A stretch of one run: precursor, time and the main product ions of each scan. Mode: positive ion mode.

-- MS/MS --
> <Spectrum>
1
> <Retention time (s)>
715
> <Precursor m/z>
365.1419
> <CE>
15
Ion m/z | Relative
:--- | :---
103.866 | 6
118.936 | 4
147.894 | 9
198.846 | 5
264.869 | 5
324.962 | 5
325.147 | 5
346.104 | 9
353.805 | 7
365.142 | 100

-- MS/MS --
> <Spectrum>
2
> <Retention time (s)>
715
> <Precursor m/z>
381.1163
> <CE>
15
Ion m/z | Relative
:--- | :---
175.106 | 20
179.006 | 20
255.065 | 29
256.069 | 28
257.159 | 100
258.276 | 38
280.840 | 33
294.313 | 22
309.185 | 35
346.154 | 20

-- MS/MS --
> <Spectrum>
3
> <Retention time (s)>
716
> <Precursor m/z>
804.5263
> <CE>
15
Ion m/z | Relative
:--- | :---
105.063 | 21
121.057 | 16
147.075 | 11
190.093 | 11
225.124 | 43
373.223 | 17
787.491 | 23
788.501 | 16
804.522 | 100
804.535 | 93

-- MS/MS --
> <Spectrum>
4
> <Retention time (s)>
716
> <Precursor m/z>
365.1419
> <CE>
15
Ion m/z | Relative
:--- | :---
91.049 | 4
147.078 | 9
159.111 | 5
182.100 | 3
193.097 | 7
197.893 | 3
227.058 | 5
239.110 | 3
247.245 | 4
365.141 | 100

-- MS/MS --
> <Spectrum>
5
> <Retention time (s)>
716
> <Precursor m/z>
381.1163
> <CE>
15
Ion m/z | Relative
:--- | :---
164.869 | 49
173.089 | 60
176.141 | 49
191.138 | 39
195.023 | 48
198.123 | 42
208.835 | 45
253.158 | 100
255.064 | 46
326.218 | 40

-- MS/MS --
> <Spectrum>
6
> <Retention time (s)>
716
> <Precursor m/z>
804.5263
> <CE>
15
Ion m/z | Relative
:--- | :---
103.033 | 9
105.063 | 30
131.080 | 7
225.125 | 24
352.889 | 8
594.378 | 7
727.838 | 7
787.499 | 31
788.506 | 15
804.528 | 100

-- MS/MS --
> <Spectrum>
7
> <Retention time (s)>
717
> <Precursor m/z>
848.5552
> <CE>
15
Ion m/z | Relative
:--- | :---
91.047 | 37
105.063 | 25
236.285 | 30
237.127 | 21
373.218 | 22
417.142 | 20
465.426 | 19
804.926 | 20
831.532 | 51
848.557 | 100

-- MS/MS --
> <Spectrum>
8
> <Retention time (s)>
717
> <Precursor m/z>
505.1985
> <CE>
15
Ion m/z | Relative
:--- | :---
227.996 | 11
307.760 | 11
310.198 | 10
343.145 | 10
369.186 | 10
389.381 | 12
399.949 | 10
459.757 | 13
499.193 | 13
505.199 | 100

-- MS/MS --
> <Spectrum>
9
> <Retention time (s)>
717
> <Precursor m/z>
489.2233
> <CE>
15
Ion m/z | Relative
:--- | :---
109.058 | 2
163.012 | 2
172.075 | 2
225.111 | 5
290.033 | 3
305.264 | 3
381.273 | 3
395.220 | 2
415.256 | 2
489.222 | 100

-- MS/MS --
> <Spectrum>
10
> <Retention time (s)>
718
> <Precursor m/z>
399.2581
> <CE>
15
Ion m/z | Relative
:--- | :---
98.977 | 44
101.089 | 63
124.994 | 31
140.099 | 40
179.030 | 75
179.914 | 40
182.029 | 36
240.147 | 32
283.266 | 42
311.298 | 100

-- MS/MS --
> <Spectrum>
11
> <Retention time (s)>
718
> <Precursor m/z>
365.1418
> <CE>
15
Ion m/z | Relative
:--- | :---
127.041 | 6
141.997 | 5
151.986 | 5
163.103 | 7
190.164 | 5
243.018 | 5
243.069 | 5
311.207 | 6
351.276 | 5
365.143 | 100

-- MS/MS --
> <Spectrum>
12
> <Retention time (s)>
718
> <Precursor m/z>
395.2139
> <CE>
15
Ion m/z | Relative
:--- | :---
83.080 | 74
98.980 | 100
111.076 | 59
199.070 | 77
225.109 | 75
226.114 | 31
293.097 | 36
299.158 | 50
367.263 | 27
395.214 | 44

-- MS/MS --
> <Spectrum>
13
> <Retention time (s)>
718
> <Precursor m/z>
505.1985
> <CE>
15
Ion m/z | Relative
:--- | :---
133.083 | 5
149.090 | 8
191.087 | 8
215.910 | 5
271.130 | 5
362.097 | 12
371.088 | 4
425.166 | 4
472.184 | 5
505.196 | 100

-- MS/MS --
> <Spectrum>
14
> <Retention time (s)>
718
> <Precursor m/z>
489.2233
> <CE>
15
Ion m/z | Relative
:--- | :---
139.070 | 1
188.011 | 1
225.112 | 3
226.112 | 1
276.126 | 1
336.086 | 2
351.756 | 2
417.201 | 2
463.763 | 1
489.224 | 100

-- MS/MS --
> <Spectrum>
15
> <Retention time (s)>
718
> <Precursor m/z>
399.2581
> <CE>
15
Ion m/z | Relative
:--- | :---
98.978 | 28
101.090 | 18
124.995 | 18
143.004 | 15
185.126 | 24
193.799 | 13
199.071 | 100
283.267 | 13
299.163 | 28
303.017 | 13

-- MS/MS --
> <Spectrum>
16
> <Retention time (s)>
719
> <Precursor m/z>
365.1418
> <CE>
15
Ion m/z | Relative
:--- | :---
135.110 | 22
136.107 | 18
147.113 | 14
167.983 | 13
168.074 | 14
193.168 | 19
197.079 | 15
219.170 | 12
223.053 | 12
365.140 | 100

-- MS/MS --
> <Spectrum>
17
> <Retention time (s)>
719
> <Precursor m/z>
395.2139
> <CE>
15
Ion m/z | Relative
:--- | :---
81.062 | 75
98.977 | 29
113.021 | 60
146.990 | 33
156.109 | 23
199.069 | 63
225.108 | 84
277.179 | 26
299.165 | 100
384.123 | 28

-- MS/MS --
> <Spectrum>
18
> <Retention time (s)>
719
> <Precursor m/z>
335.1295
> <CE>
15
Ion m/z | Relative
:--- | :---
71.100 | 9
100.080 | 7
145.098 | 7
170.161 | 10
202.118 | 9
233.844 | 8
279.144 | 8
307.343 | 9
308.073 | 7
335.130 | 100

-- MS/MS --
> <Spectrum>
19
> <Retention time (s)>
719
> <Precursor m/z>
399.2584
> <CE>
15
Ion m/z | Relative
:--- | :---
83.078 | 40
98.977 | 45
143.005 | 66
189.899 | 51
199.075 | 59
283.262 | 54
299.165 | 100
300.169 | 38
311.294 | 38
311.300 | 53

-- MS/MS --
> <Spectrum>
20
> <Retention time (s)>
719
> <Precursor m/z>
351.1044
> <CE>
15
Ion m/z | Relative
:--- | :---
69.064 | 100
81.064 | 56
122.875 | 57
124.853 | 57
196.086 | 67
223.134 | 65
223.908 | 100
268.171 | 54
280.917 | 50
345.804 | 72

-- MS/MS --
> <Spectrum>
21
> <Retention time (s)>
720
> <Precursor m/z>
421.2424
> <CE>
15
Ion m/z | Relative
:--- | :---
71.080 | 2
155.067 | 2
203.042 | 3
221.120 | 2
232.074 | 2
249.128 | 3
318.856 | 2
321.147 | 27
355.228 | 2
421.241 | 100

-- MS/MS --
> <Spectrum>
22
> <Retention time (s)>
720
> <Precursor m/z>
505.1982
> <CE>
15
Ion m/z | Relative
:--- | :---
201.041 | 11
233.073 | 8
251.139 | 7
285.016 | 7
310.314 | 8
347.024 | 6
352.110 | 9
459.326 | 8
494.727 | 7
505.200 | 100

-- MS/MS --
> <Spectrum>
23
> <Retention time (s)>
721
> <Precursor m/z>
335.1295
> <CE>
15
Ion m/z | Relative
:--- | :---
93.967 | 14
116.049 | 11
131.078 | 10
160.110 | 9
181.096 | 11
209.055 | 17
214.021 | 11
228.802 | 9
296.129 | 10
335.131 | 100

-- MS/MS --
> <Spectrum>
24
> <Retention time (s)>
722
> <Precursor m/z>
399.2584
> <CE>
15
Ion m/z | Relative
:--- | :---
89.054 | 53
98.981 | 75
132.981 | 57
162.066 | 94
225.250 | 67
271.153 | 78
311.297 | 70
312.302 | 54
313.307 | 53
388.348 | 100

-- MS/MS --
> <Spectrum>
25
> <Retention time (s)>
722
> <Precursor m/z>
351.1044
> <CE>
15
Ion m/z | Relative
:--- | :---
133.896 | 57
161.956 | 59
223.111 | 76
224.046 | 63
229.103 | 89
232.850 | 59
235.037 | 74
245.906 | 74
265.070 | 100
309.088 | 65

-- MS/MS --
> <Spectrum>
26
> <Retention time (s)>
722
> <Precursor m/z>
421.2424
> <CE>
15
Ion m/z | Relative
:--- | :---
110.067 | 9
139.999 | 6
146.978 | 7
172.021 | 6
248.080 | 7
298.289 | 8
318.132 | 7
341.271 | 7
359.202 | 7
421.242 | 100

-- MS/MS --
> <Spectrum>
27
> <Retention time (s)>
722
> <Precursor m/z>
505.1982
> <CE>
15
Ion m/z | Relative
:--- | :---
83.080 | 19
117.954 | 14
157.097 | 20
292.160 | 13
307.092 | 12
327.305 | 17
357.965 | 42
467.275 | 12
493.318 | 50
505.194 | 100

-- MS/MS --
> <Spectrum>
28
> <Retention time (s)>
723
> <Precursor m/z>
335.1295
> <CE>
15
Ion m/z | Relative
:--- | :---
60.021 | 10
118.123 | 12
136.917 | 15
137.030 | 11
186.111 | 9
202.787 | 10
205.161 | 10
250.188 | 14
330.095 | 9
335.129 | 100

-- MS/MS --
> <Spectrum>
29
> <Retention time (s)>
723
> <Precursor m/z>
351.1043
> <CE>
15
Ion m/z | Relative
:--- | :---
124.995 | 76
135.075 | 40
164.043 | 100
173.132 | 40
185.238 | 42
196.086 | 30
245.738 | 51
311.132 | 79
338.382 | 35
351.106 | 45

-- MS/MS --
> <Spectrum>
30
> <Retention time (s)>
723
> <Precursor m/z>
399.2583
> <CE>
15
Ion m/z | Relative
:--- | :---
138.998 | 45
151.916 | 68
197.966 | 50
274.170 | 44
283.231 | 48
283.261 | 100
297.299 | 55
314.705 | 44
342.160 | 64
370.171 | 58

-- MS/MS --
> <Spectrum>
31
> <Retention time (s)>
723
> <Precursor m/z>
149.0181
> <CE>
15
Ion m/z | Relative
:--- | :---
86.298 | 27
110.078 | 28
121.246 | 72
144.638 | 100
149.020 | 61

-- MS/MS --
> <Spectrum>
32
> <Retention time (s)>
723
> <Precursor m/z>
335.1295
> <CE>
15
Ion m/z | Relative
:--- | :---
129.024 | 8
162.130 | 13
187.021 | 10
193.137 | 9
209.090 | 11
215.862 | 11
219.137 | 10
242.272 | 12
278.131 | 9
335.131 | 100

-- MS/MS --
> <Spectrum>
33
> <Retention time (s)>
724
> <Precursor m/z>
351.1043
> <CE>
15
Ion m/z | Relative
:--- | :---
142.075 | 93
162.878 | 73
164.886 | 44
187.041 | 44
190.100 | 47
201.042 | 54
225.012 | 47
232.071 | 58
250.118 | 100
331.150 | 42

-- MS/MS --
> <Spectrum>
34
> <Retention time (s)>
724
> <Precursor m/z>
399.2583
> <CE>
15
Ion m/z | Relative
:--- | :---
179.031 | 84
191.139 | 59
199.066 | 71
206.107 | 88
283.262 | 60
287.343 | 74
299.169 | 86
342.168 | 81
342.327 | 100
381.277 | 74

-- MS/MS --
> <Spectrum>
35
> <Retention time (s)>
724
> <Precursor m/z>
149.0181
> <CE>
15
Ion m/z | Relative
:--- | :---
110.064 | 57
149.014 | 100

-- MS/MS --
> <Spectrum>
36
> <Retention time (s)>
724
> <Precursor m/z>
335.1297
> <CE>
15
Ion m/z | Relative
:--- | :---
60.923 | 18
91.047 | 50
115.859 | 24
126.004 | 21
193.233 | 33
201.962 | 28
233.027 | 26
235.092 | 20
290.351 | 25
335.131 | 100

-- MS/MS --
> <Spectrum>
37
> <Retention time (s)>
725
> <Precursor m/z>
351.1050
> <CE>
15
Ion m/z | Relative
:--- | :---
106.941 | 48
144.083 | 42
153.810 | 41
170.071 | 48
190.079 | 48
234.236 | 44
254.867 | 42
267.007 | 100
272.875 | 39
301.914 | 59

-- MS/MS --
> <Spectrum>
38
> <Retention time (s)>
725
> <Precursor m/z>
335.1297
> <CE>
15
Ion m/z | Relative
:--- | :---
143.991 | 30
173.094 | 31
173.176 | 33
177.088 | 46
207.080 | 46
213.128 | 27
253.851 | 26
254.141 | 46
322.082 | 100
335.130 | 95

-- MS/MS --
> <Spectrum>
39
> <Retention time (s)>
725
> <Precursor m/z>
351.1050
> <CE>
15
Ion m/z | Relative
:--- | :---
119.032 | 32
120.878 | 100
136.900 | 35
152.830 | 40
156.007 | 57
164.868 | 72
185.076 | 28
204.996 | 39
273.121 | 51
276.101 | 29

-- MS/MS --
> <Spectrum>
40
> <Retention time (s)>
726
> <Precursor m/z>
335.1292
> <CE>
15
Ion m/z | Relative
:--- | :---
52.942 | 14
58.997 | 15
105.033 | 16
117.157 | 19
125.915 | 14
159.045 | 20
198.213 | 16
241.927 | 24
332.119 | 13
335.133 | 100

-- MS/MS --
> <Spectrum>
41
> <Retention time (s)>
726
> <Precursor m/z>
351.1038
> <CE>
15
Ion m/z | Relative
:--- | :---
125.013 | 59
173.129 | 82
197.885 | 100
208.057 | 63
226.869 | 61
229.139 | 69
266.010 | 59
295.893 | 69
309.330 | 76
324.389 | 67

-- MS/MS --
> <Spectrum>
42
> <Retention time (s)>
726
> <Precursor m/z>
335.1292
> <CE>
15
Ion m/z | Relative
:--- | :---
98.954 | 23
112.970 | 33
141.071 | 22
164.079 | 26
181.152 | 30
250.009 | 38
276.295 | 61
282.281 | 28
302.178 | 31
335.129 | 100

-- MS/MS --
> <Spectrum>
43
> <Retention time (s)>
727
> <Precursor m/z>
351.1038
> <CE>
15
Ion m/z | Relative
:--- | :---
161.996 | 100
165.117 | 35
167.120 | 39
179.892 | 85
209.882 | 100
210.040 | 40
248.121 | 44
254.863 | 65
267.053 | 45
295.142 | 56

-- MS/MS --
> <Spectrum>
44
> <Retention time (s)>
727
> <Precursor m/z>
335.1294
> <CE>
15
Ion m/z | Relative
:--- | :---
105.064 | 60
113.988 | 64
130.840 | 100
157.100 | 77
195.896 | 79
216.919 | 65
243.191 | 87
256.058 | 59
313.953 | 95
335.134 | 97

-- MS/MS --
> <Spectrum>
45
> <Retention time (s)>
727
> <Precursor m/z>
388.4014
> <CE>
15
Ion m/z | Relative
:--- | :---
75.019 | 14
83.947 | 20
91.049 | 15
147.057 | 6
271.063 | 14
295.205 | 7
296.331 | 59
297.331 | 14
362.304 | 6
388.400 | 100

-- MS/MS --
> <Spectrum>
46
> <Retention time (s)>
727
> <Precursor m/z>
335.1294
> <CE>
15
Ion m/z | Relative
:--- | :---
110.988 | 35
136.067 | 33
156.884 | 70
165.063 | 55
170.994 | 35
178.964 | 33
190.079 | 35
208.083 | 32
264.138 | 41
308.039 | 100

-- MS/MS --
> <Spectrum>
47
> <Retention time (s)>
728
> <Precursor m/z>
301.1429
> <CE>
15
Ion m/z | Relative
:--- | :---
130.923 | 63
133.867 | 73
181.816 | 57
190.176 | 79
199.137 | 61
229.035 | 76
296.329 | 100
297.748 | 94
298.972 | 76
301.143 | 67

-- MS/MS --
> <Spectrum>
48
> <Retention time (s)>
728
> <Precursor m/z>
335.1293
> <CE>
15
Ion m/z | Relative
:--- | :---
138.063 | 43
175.107 | 47
178.091 | 58
251.075 | 53
253.089 | 51
261.207 | 100
295.194 | 80
321.216 | 58
335.126 | 70
335.133 | 48

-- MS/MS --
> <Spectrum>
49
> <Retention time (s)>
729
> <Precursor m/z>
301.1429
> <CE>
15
Ion m/z | Relative
:--- | :---
107.080 | 19
133.069 | 13
159.114 | 60
183.093 | 15
217.058 | 17
223.122 | 27
244.181 | 40
256.897 | 17
261.239 | 15
301.145 | 100

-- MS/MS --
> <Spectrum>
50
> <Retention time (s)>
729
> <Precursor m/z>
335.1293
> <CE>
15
Ion m/z | Relative
:--- | :---
94.069 | 16
111.955 | 17
134.077 | 24
170.098 | 17
227.907 | 17
254.026 | 10
294.062 | 12
317.165 | 35
319.208 | 12
335.130 | 100

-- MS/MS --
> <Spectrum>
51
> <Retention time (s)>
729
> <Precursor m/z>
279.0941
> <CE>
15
Ion m/z | Relative
:--- | :---
133.013 | 6
142.070 | 5
149.018 | 63
154.070 | 7
173.047 | 16
201.043 | 100
202.046 | 9
210.120 | 5
213.037 | 6
279.096 | 63

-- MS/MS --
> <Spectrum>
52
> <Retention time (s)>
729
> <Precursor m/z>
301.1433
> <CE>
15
Ion m/z | Relative
:--- | :---
60.015 | 100
87.954 | 67
146.118 | 83
147.076 | 67
166.032 | 54
208.774 | 58
246.198 | 61
251.727 | 55
298.356 | 70
301.140 | 63

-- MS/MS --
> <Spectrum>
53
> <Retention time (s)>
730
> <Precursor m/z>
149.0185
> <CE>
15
Ion m/z | Relative
:--- | :---
51.954 | 59
71.932 | 62
80.900 | 59
110.078 | 79
115.894 | 52
126.061 | 59
126.098 | 48
137.063 | 100
149.017 | 52

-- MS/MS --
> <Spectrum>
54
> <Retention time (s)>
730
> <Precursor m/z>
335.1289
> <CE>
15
Ion m/z | Relative
:--- | :---
95.077 | 45
117.064 | 42
182.989 | 46
191.087 | 33
194.065 | 25
214.797 | 32
216.032 | 29
245.106 | 24
289.734 | 22
335.130 | 100

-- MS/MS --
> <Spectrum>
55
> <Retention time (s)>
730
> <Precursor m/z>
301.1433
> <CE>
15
Ion m/z | Relative
:--- | :---
115.049 | 11
133.906 | 9
141.990 | 17
144.052 | 11
160.983 | 10
167.994 | 15
180.028 | 9
226.122 | 11
272.052 | 9
301.141 | 100

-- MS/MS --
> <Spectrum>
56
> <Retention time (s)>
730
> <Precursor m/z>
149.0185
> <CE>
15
Ion m/z | Relative
:--- | :---
65.031 | 100
102.038 | 69
121.023 | 60
149.018 | 96
149.022 | 87

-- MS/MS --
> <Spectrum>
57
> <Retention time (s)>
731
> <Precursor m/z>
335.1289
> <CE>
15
Ion m/z | Relative
:--- | :---
91.048 | 33
141.964 | 16
165.133 | 26
168.014 | 29
181.025 | 16
210.208 | 20
259.035 | 24
262.201 | 25
296.329 | 22
335.126 | 100

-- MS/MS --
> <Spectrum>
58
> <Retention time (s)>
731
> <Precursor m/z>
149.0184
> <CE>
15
Ion m/z | Relative
:--- | :---
93.029 | 63
121.025 | 48
122.028 | 61
133.069 | 61
149.020 | 100

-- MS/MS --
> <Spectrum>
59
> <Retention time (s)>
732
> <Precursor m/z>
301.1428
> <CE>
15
Ion m/z | Relative
:--- | :---
85.003 | 32
139.072 | 17
171.073 | 22
176.073 | 30
178.963 | 35
180.085 | 18
254.106 | 22
261.893 | 30
286.225 | 55
301.144 | 100

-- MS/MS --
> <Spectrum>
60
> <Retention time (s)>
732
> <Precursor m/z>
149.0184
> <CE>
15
Ion m/z | Relative
:--- | :---
92.041 | 12
93.027 | 15
98.067 | 13
110.064 | 12
121.019 | 10
121.025 | 34
122.065 | 11
133.009 | 9
134.066 | 21
149.018 | 100

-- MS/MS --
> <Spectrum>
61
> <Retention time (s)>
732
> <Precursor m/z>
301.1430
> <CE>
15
Ion m/z | Relative
:--- | :---
136.882 | 38
141.045 | 38
177.911 | 45
184.871 | 47
193.093 | 41
202.852 | 38
228.909 | 49
251.937 | 38
291.317 | 47
301.144 | 100

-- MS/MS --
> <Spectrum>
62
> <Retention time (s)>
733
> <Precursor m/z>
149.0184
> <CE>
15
Ion m/z | Relative
:--- | :---
62.022 | 8
93.028 | 23
95.053 | 8
105.909 | 8
109.058 | 22
111.073 | 36
121.022 | 100
122.088 | 11
149.018 | 9

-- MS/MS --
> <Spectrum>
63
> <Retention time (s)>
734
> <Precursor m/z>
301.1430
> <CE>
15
Ion m/z | Relative
:--- | :---
130.868 | 63
161.106 | 100
171.874 | 56
187.018 | 53
195.076 | 56
212.238 | 60
219.062 | 81
232.129 | 91
237.109 | 56
245.138 | 65

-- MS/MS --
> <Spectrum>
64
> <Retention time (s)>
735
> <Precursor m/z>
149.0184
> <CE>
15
Ion m/z | Relative
:--- | :---
55.024 | 100
68.045 | 81
93.029 | 69
110.066 | 94
110.079 | 84
111.073 | 59

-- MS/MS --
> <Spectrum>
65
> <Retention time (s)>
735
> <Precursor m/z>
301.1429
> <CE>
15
Ion m/z | Relative
:--- | :---
64.995 | 80
90.064 | 83
93.906 | 65
108.881 | 94
160.176 | 94
191.787 | 72
198.899 | 67
216.173 | 70
219.075 | 100
301.144 | 78

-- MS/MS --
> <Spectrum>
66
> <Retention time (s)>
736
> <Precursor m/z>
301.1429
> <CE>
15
Ion m/z | Relative
:--- | :---
114.096 | 91
145.063 | 52
155.078 | 48
191.141 | 61
195.878 | 82
199.146 | 100
211.147 | 66
215.104 | 70
221.148 | 64
286.220 | 66

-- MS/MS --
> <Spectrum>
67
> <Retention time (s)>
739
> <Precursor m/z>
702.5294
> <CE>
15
Ion m/z | Relative
:--- | :---
227.199 | 100
228.203 | 19
343.880 | 5
478.096 | 4
516.427 | 4
534.333 | 4
673.702 | 4
685.499 | 11
702.527 | 19

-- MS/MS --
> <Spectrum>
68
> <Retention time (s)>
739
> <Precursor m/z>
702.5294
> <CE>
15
Ion m/z | Relative
:--- | :---
227.199 | 100
228.202 | 18
686.506 | 5
702.527 | 27

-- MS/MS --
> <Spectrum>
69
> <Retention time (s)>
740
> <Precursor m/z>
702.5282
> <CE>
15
Ion m/z | Relative
:--- | :---
227.199 | 100
228.201 | 13
685.490 | 5
685.500 | 8
702.527 | 33

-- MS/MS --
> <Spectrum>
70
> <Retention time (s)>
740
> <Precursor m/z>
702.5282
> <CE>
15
Ion m/z | Relative
:--- | :---
227.199 | 100
228.203 | 18
519.265 | 5
685.487 | 4
685.500 | 6
702.524 | 11
702.538 | 9

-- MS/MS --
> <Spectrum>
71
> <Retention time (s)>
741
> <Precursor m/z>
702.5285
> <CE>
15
Ion m/z | Relative
:--- | :---
89.053 | 6
227.198 | 100
228.201 | 14
229.201 | 5
313.201 | 4
685.492 | 7
686.512 | 6
702.526 | 15
702.538 | 5

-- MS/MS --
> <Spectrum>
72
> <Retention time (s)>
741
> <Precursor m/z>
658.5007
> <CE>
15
Ion m/z | Relative
:--- | :---
227.199 | 100
228.201 | 15
658.497 | 14
658.509 | 5

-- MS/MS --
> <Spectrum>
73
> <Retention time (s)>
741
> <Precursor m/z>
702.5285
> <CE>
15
Ion m/z | Relative
:--- | :---
128.077 | 5
227.199 | 100
228.198 | 6
228.203 | 17
516.059 | 6
685.493 | 6
685.507 | 7
702.530 | 31

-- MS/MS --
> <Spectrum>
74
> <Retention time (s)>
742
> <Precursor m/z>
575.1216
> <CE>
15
Ion m/z | Relative
:--- | :---
152.056 | 5
215.024 | 6
245.099 | 5
251.048 | 4
325.069 | 4
405.037 | 5
419.116 | 6
481.079 | 16
543.400 | 4
575.122 | 100

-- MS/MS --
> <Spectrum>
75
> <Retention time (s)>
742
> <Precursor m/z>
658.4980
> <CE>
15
Ion m/z | Relative
:--- | :---
227.198 | 100
228.203 | 13
658.503 | 13

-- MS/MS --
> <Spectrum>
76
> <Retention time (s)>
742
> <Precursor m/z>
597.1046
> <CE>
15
Ion m/z | Relative
:--- | :---
227.197 | 7
227.206 | 4
228.201 | 3
228.207 | 4
245.907 | 3
432.989 | 2
479.197 | 3
524.638 | 2
574.955 | 2
597.106 | 100

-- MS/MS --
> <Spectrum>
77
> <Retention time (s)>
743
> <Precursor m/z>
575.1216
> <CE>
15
Ion m/z | Relative
:--- | :---
215.018 | 3
229.205 | 3
231.017 | 4
405.042 | 5
419.115 | 5
420.116 | 4
481.069 | 5
481.077 | 4
482.075 | 4
575.121 | 100

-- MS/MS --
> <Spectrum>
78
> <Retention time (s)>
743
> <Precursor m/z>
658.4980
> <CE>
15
Ion m/z | Relative
:--- | :---
227.198 | 100
228.203 | 23
399.325 | 4
641.473 | 11
642.466 | 5
658.498 | 14

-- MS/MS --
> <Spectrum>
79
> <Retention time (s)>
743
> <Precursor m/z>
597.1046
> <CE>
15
Ion m/z | Relative
:--- | :---
121.057 | 2
129.049 | 2
171.136 | 2
227.200 | 20
228.201 | 7
311.297 | 1
481.329 | 1
509.365 | 1
553.407 | 2
597.105 | 100

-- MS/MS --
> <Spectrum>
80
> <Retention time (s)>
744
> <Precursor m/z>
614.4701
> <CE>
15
Ion m/z | Relative
:--- | :---
227.199 | 100
228.201 | 12
597.442 | 8
614.467 | 6

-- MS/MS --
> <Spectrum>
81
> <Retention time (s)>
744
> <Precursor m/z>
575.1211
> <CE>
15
Ion m/z | Relative
:--- | :---
219.079 | 5
244.087 | 6
310.988 | 5
311.777 | 4
343.078 | 4
387.294 | 5
419.113 | 5
481.075 | 8
483.075 | 8
575.122 | 100

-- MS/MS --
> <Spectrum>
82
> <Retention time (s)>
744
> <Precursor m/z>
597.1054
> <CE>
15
Ion m/z | Relative
:--- | :---
73.022 | 2
139.046 | 3
217.027 | 2
227.201 | 22
228.208 | 3
256.169 | 2
307.730 | 2
361.821 | 3
451.359 | 2
597.105 | 100

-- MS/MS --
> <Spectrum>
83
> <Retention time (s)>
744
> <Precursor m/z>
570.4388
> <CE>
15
Ion m/z | Relative
:--- | :---
227.199 | 100
228.201 | 18

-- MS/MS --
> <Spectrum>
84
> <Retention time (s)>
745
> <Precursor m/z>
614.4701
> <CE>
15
Ion m/z | Relative
:--- | :---
227.198 | 100
228.203 | 9
575.115 | 5
597.438 | 4
614.468 | 11

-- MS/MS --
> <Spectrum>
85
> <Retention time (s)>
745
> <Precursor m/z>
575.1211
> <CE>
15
Ion m/z | Relative
:--- | :---
152.059 | 6
215.021 | 6
218.071 | 6
289.045 | 6
325.067 | 7
405.037 | 10
419.113 | 13
481.071 | 23
524.046 | 6
575.124 | 100

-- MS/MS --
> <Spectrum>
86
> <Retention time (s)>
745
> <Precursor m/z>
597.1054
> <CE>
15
Ion m/z | Relative
:--- | :---
81.064 | 2
227.197 | 19
311.297 | 3
314.845 | 4
466.030 | 3
512.323 | 2
553.417 | 4
563.965 | 3
588.820 | 6
597.103 | 100

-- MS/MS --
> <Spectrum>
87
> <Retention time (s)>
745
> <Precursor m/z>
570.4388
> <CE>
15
Ion m/z | Relative
:--- | :---
227.198 | 100
228.201 | 10
228.207 | 6

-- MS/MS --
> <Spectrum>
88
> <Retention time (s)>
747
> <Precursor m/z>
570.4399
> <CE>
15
Ion m/z | Relative
:--- | :---
227.199 | 100
228.205 | 11
570.438 | 4

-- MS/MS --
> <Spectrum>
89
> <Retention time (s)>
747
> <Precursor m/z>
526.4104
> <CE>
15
Ion m/z | Relative
:--- | :---
227.199 | 100
228.202 | 18

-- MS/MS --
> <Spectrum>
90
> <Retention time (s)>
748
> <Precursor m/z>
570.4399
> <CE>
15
Ion m/z | Relative
:--- | :---
134.083 | 5
227.199 | 100
228.200 | 19
357.156 | 4
553.411 | 8
570.441 | 5

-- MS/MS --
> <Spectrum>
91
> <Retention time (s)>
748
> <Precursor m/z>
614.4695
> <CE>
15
Ion m/z | Relative
:--- | :---
155.914 | 8
227.199 | 100
228.202 | 18
230.209 | 8
271.266 | 7
281.052 | 6
475.300 | 5
479.047 | 7
597.436 | 8
597.584 | 5

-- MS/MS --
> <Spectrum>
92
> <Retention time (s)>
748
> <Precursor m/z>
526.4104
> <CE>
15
Ion m/z | Relative
:--- | :---
227.198 | 100
228.200 | 17
526.410 | 6

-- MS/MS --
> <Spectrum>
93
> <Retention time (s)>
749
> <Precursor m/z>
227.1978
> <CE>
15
Ion m/z | Relative
:--- | :---
111.110 | 26
118.065 | 15
146.909 | 13
159.073 | 14
174.062 | 22
176.828 | 11
179.206 | 16
201.088 | 22
214.217 | 18
227.201 | 100

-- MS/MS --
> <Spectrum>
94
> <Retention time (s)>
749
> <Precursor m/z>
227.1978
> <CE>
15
Ion m/z | Relative
:--- | :---
105.064 | 100
117.976 | 71
119.982 | 60
134.063 | 58
148.085 | 48
160.089 | 53
187.145 | 55
197.037 | 47
199.144 | 52
227.201 | 79

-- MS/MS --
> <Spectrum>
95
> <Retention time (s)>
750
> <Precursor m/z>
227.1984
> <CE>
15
Ion m/z | Relative
:--- | :---
96.074 | 27
144.015 | 39
158.066 | 30
160.053 | 45
162.073 | 30
166.990 | 52
167.083 | 78
183.118 | 86
216.124 | 39
227.200 | 100

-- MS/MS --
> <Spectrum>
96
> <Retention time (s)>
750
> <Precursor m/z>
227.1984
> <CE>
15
Ion m/z | Relative
:--- | :---
104.042 | 43
128.055 | 49
145.093 | 66
161.089 | 72
172.121 | 61
183.110 | 61
187.120 | 87
200.080 | 71
211.100 | 49
227.197 | 100

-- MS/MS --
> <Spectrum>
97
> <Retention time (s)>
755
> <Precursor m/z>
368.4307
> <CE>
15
Ion m/z | Relative
:--- | :---
109.095 | 5
110.037 | 2
141.061 | 2
165.067 | 3
175.090 | 2
186.832 | 2
297.953 | 2
328.087 | 3
328.944 | 2
368.430 | 100

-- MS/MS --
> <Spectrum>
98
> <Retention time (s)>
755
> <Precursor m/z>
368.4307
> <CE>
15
Ion m/z | Relative
:--- | :---
105.062 | 2
134.097 | 2
135.112 | 5
136.082 | 3
215.117 | 2
278.701 | 2
303.220 | 2
327.081 | 2
329.178 | 2
368.432 | 100

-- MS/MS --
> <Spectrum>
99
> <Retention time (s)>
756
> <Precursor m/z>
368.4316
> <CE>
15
Ion m/z | Relative
:--- | :---
87.997 | 3
89.033 | 6
137.163 | 3
146.934 | 3
158.940 | 3
175.119 | 6
181.101 | 3
241.053 | 4
297.197 | 4
368.432 | 100

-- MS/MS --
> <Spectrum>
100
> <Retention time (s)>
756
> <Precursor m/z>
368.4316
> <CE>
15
Ion m/z | Relative
:--- | :---
91.047 | 2
115.048 | 3
123.074 | 3
140.102 | 3
152.057 | 3
171.111 | 2
245.032 | 3
268.259 | 3
340.718 | 3
368.431 | 100

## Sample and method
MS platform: Waters SYNAPT G2-S
